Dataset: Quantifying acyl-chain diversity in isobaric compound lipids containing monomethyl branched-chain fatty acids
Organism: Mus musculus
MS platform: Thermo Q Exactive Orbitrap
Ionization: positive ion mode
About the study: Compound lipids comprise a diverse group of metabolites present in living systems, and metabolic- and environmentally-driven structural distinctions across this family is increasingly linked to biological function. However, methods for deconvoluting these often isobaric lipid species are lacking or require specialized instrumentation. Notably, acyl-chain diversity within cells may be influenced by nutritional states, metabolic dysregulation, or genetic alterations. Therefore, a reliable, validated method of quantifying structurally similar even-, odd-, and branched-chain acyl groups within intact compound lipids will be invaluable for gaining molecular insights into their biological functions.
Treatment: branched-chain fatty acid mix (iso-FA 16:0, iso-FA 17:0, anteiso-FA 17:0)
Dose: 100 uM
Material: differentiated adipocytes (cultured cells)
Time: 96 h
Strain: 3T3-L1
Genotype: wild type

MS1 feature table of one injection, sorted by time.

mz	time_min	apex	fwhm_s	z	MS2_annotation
684.608	22.59	3.9e6	7	1
656.582	22.61	2.0e7	7	1	C39H74O6 [M+NH4]+
661.537	22.61	3.3e6	6	1
722.629	22.62	5.0e6	16	1	TG 41:2, C44H80O6 [M+NH4]+
724.644	22.62	2.3e6	19	1
748.644	22.74	2.0e6	9	1	TG 43:3, C46H82O6 [M+NH4]+
696.613	22.76	1.2e7	16	1	TG 39:1, C42H78O6 [M+NH4]+
701.568	22.76	2.5e6	16	1	C42H78NaO6+
670.597	22.81	7.1e6	10	1	TG 37:0, C40H76O6 [M+NH4]+
736.644	22.90	1.3e7	9	1
741.599	22.90	2.9e6	9	1
764.672	22.91	2.5e6	16	1
710.629	22.96	1.6e7	13	1	TG 40:1, C43H80O6 [M+NH4]+
715.584	22.96	3.3e6	13	1
738.657	22.96	2.9e6	17	1
762.660	23.00	8.1e6	13	1	TG 44:3, C47H84O6 [M+NH4]+
632.633	23.08	2.0e6	6	1	Cer 42:1;O2, C42H83NO3 [M+H-H2O]+
650.644	23.08	1.9e6	6	1	Cer 42:1;O2, C42H83NO3 [M+H]+
684.613	23.11	9.7e6	7	1	TG 38:0, C41H78O6 [M+NH4]+
699.595	23.15	6.6e6	7	1
800.715	23.15	2.9e6	7	1
786.700	23.15	2.5e6	7	1
750.660	23.21	1.2e7	17	1	C46H88NO6+
776.676	23.21	1.2e7	10	1	TG 45:3, C48H86O6 [M+NH4]+
781.631	23.21	2.7e6	9	1
755.615	23.21	2.6e6	11	1
724.645	23.22	1.3e7	14	1	TG 41:1, C44H82O6 [M+NH4]+
729.600	23.22	2.4e6	14	1
698.629	23.30	4.1e6	11	1	TG 39:0, C42H80O6 [M+NH4]+
795.627	23.43	4.9e6	3	1
812.655	23.43	4.7e6	6	1
764.676	23.48	5.2e7	10	1
769.631	23.48	7.1e6	10	1
874.785	23.48	2.8e6	8	1	C55H104NO6+
790.691	23.50	9.1e7	8	1	TG 46:3, C49H88O6 [M+NH4]+
795.647	23.50	1.4e7	9	1
818.723	23.50	7.9e6	9	1
846.754	23.50	3.8e6	8	1
860.770	23.50	3.4e6	8	1
832.738	23.50	3.2e6	8	1
811.620	23.50	2.4e6	9	1	C49H88KO6+
738.660	23.53	2.7e7	10	1	TG 42:1, C45H84O6 [M+NH4]+
866.723	23.53	2.4e6	7	1	TG 52:7, C55H92O6 [M+NH4]+
743.615	23.54	3.2e6	16	1
712.644	23.63	5.3e6	14	1	TG 40:0, C43H82O6 [M+NH4]+
816.707	23.64	1.3e7	8	1
821.662	23.64	3.0e6	8	1
892.738	23.73	4.5e6	7	1	C57H98NO6+
866.722	23.74	2.0e6	9	1	C55H92O6 [M+NH4]+
809.662	23.77	1.1e7	10	1
860.769	23.77	3.1e6	10	1
888.800	23.77	2.5e6	9	1
825.636	23.77	2.0e6	9	1
804.707	23.79	8.0e7	9	1	TG 47:3, C50H90O6 [M+NH4]+
832.738	23.79	6.5e6	10	1
874.785	23.79	3.2e6	9	1
846.753	23.79	2.8e6	9	1
778.691	23.82	7.4e7	10	1	TG 45:2, C48H88O6 [M+NH4]+
752.676	23.82	2.7e7	14	1	TG 43:1, C46H86O6 [M+NH4]+
808.736	23.82	1.9e6	28	1	C50H98NO6+
783.646	23.83	9.6e6	11	1	C48H88O6 [M+Na]+
757.631	23.83	3.1e6	16	1	C46H86NaO6+
842.722	23.86	5.1e6	18	1	TG 50:5, C53H92O6 [M+NH4]+
726.660	23.86	4.7e6	16	1	TG 41:0, C44H84O6 [M+NH4]+
830.723	23.96	9.4e6	9	1	TG 49:4, C52H92O6 [M+NH4]+
868.738	23.97	1.0e7	7	1
873.694	23.97	1.9e6	6	1
492.404	23.99	4.7e6	278	-	C30H54NO4+
771.647	23.99	3.5e6	6	1
822.752	23.99	2.1e6	22	-
880.737	24.06	3.8e6	8	1	C56H98NO6+
818.722	24.07	6.2e8	8	1
846.752	24.07	2.2e7	11	1	C53H100NO6+
888.800	24.07	2.2e7	7	1
547.471	24.07	1.8e7	8	1	C35H63O4+
874.785	24.07	1.4e7	9	1
902.815	24.07	1.3e7	8	1	C57H108NO6+
860.769	24.07	8.8e6	9	1
1624.368	24.07	2.8e6	7	1
823.677	24.09	3.7e7	9	1
839.650	24.09	4.3e6	10	1
862.784	24.10	1.2e7	9	1
1598.351	24.10	2.3e6	9	1
521.456	24.12	7.1e6	9	1	C33H61O4+
792.707	24.13	3.2e8	9	1
797.661	24.13	1.9e7	10	1
766.691	24.15	9.4e7	9	1	TG 44:1, C47H88O6 [M+NH4]+
822.744	24.15	4.2e6	12	1
837.772	24.15	2.6e6	8	-
549.487	24.15	2.6e6	8	1
813.636	24.15	2.4e6	11	1
519.440	24.15	2.0e6	8	1
771.646	24.16	4.7e6	9	1	C47H88NaO6+
844.738	24.19	3.9e7	10	1	TG 50:4, C53H94O6 [M+NH4]+
740.675	24.19	1.1e7	10	1
868.738	24.19	5.2e6	7	1
849.693	24.23	4.7e6	10	1
413.265	24.25	3.1e6	12	1
856.738	24.29	5.4e6	16	1	C54H98NO6+
882.753	24.30	4.9e6	10	1	C56H100NO6+
